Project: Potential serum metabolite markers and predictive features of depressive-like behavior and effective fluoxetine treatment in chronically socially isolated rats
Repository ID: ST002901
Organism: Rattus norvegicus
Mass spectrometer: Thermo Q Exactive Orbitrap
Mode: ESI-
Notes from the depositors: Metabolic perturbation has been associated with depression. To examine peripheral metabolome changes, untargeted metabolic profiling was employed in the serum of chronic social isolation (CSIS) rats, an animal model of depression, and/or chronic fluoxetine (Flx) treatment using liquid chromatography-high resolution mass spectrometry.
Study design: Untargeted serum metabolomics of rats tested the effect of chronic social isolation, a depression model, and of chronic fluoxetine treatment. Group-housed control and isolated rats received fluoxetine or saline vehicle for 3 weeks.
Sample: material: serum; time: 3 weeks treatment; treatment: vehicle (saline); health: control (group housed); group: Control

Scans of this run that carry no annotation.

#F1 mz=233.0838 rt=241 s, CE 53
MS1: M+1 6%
89.0251:319 91.9727:159 115.0222:947 233.0847:999

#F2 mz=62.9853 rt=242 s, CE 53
51.5252:13 61.0424:20 62.9854:999

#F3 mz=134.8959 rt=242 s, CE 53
66.0731:224 91.9746:294 99.9269:751 134.8962:999

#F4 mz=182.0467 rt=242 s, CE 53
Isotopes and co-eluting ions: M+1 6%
70.0902:282 95.9354:351 108.0469:845 138.0571:999 182.0471:402

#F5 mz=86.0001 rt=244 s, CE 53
51.2010:170 51.9017:166 58.5869:190 71.1075:197 75.8436:209 86.0002:999

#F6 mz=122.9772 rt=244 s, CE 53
79.9576:999 93.9620:48 94.9816:191 122.9770:246

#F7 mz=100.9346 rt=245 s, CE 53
51.2788:372 56.8985:443 61.1512:423 62.3976:435 62.4010:421 67.1817:476 91.9759:999

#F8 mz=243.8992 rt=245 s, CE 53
61.9882:999 76.8758:104 91.9758:96 99.9269:158 116.1491:89 122.0857:106

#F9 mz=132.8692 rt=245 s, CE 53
58.9142:274 82.1120:306 91.9740:497 117.8655:349 122.9608:342 132.8693:999

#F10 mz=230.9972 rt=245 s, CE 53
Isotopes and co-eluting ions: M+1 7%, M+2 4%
51.9210:190 91.0380:258 107.0515:999 151.0413:494 180.1388:277

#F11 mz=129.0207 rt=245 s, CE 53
55.7195:506 66.6221:462 74.8739:558 84.0203:520 85.0302:999 87.8416:527 92.1877:487 110.7001:474

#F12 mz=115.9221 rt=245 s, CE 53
53.9743:716 60.4305:720 63.3007:747 68.2046:790 76.2933:772 80.8524:778 82.4970:926 93.3224:999 99.9270:815 115.9227:873
